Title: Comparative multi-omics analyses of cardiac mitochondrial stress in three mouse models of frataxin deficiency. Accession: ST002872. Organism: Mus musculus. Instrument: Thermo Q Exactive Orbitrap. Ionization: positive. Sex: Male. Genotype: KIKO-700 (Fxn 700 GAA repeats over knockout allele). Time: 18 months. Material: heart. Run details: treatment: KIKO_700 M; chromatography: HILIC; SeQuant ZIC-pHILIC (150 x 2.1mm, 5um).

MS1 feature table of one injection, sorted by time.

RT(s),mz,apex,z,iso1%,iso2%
549,227.055,9.9e4,-,-,-
549,227.070,9.5e4,-,-,-
549,119.061,7.3e4,-,-,-
549,242.081,7.0e4,-,-,-
549,182.026,6.8e4,-,-,-
549,120.081,6.4e4,-,-,-
549,269.107,5.6e4,-,-,-
549,192.123,3.0e4,-,-,-
549,89.107,2.9e4,-,-,-
549,174.087,2.9e4,-,-,-
550,122.091,3.6e5,-,-,-
550,234.077,2.6e5,-,-,-
550,369.154,1.8e5,-,-,-
550,122.052,1.5e5,-,-,-
550,122.101,1.4e5,-,-,-
550,100.112,1.1e5,-,-,-
550,267.113,1.0e5,-,-,-
550,243.035,9.4e4,-,-,-
550,354.285,9.0e4,-,-,-
550,116.107,8.6e4,-,-,-
550,276.155,8.4e4,-,-,-
550,301.101,7.8e4,-,-,-
550,270.049,7.7e4,-,-,-
550,149.060,7.2e4,-,-,-
550,187.108,6.7e4,-,-,-
550,241.227,6.3e4,-,-,-
550,536.166,5.9e4,-,-,-
550,758.222,5.9e4,-,-,-
550,327.008,5.8e4,-,-,-
550,483.135,5.3e4,-,-,-
550,112.076,4.5e4,-,-,-
550,318.082,3.4e4,-,-,-
550,289.089,2.8e4,-,-,-
550,371.004,2.8e4,-,-,-
551,194.085,2.3e5,-,-,-
551,122.096,2.0e5,-,-,-
551,407.101,1.9e5,-,-,-
551,164.067,1.2e5,-,-,-
551,131.082,1.2e5,-,-,-
551,279.093,1.1e5,-,-,-
551,150.055,1.0e5,-,-,-
551,244.129,1.0e5,-,-,-
551,149.071,8.2e4,-,-,-
551,304.175,8.0e4,-,-,-
551,286.026,8.0e4,-,-,-
551,190.050,7.3e4,-,-,-
551,248.036,6.5e4,-,-,-
551,299.990,6.3e4,-,-,-
551,292.031,5.9e4,-,-,-
551,404.119,5.6e4,-,-,-
551,280.005,4.5e4,-,-,-
553,203.223,2.2e5,-,-,-
553,178.107,1.9e5,-,-,-
553,154.005,1.9e5,-,-,-
553,122.068,1.5e5,-,-,-
553,270.148,9.8e4,-,-,-
553,391.123,9.2e4,-,-,-
553,205.155,9.0e4,-,-,-
553,226.048,7.9e4,-,-,-
553,190.107,7.5e4,-,-,-
553,203.103,7.4e4,-,-,-
553,270.062,6.6e4,-,-,-
553,146.019,5.5e4,-,-,-
553,255.091,5.3e4,-,-,-
553,112.087,5.2e4,-,-,-
553,116.143,5.1e4,-,-,-
553,373.322,4.9e4,-,-,-
553,186.996,4.7e4,-,-,-
553,216.226,4.5e4,-,-,-
553,172.116,4.2e4,-,-,-
553,127.062,3.7e4,-,-,-
553,431.140,2.5e4,-,-,-
554,139.050,1.8e5,-,-,-
554,158.165,1.3e5,-,-,-
554,98.975,5.7e4,-,-,-
554,183.025,4.8e4,-,-,-
554,178.123,4.3e4,-,-,-
554,308.009,4.2e4,-,-,-
554,223.052,3.9e4,-,-,-
554,260.124,3.8e4,-,-,-
555,144.066,2.4e5,-,-,-
555,170.970,1.7e5,-,-,-
555,157.061,1.4e5,-,-,-
555,147.077,9.2e4,-,-,-
555,439.146,7.0e4,-,-,-
555,171.090,6.2e4,-,-,-
555,368.030,5.5e4,-,-,-
555,185.092,5.2e4,-,-,-
555,251.185,5.1e4,-,-,-
555,171.077,5.0e4,-,-,-
555,400.075,4.4e4,-,-,-
555,343.986,4.3e4,-,-,-
555,146.980,4.1e4,-,-,-
555,352.053,3.5e4,-,-,-
555,76.076,3.3e4,-,-,-
555,208.082,3.1e4,-,-,-
555,423.168,2.7e4,-,-,-
556,204.098,1.5e5,-,-,-
556,151.097,1.1e5,-,-,-
556,147.081,6.5e4,-,-,-
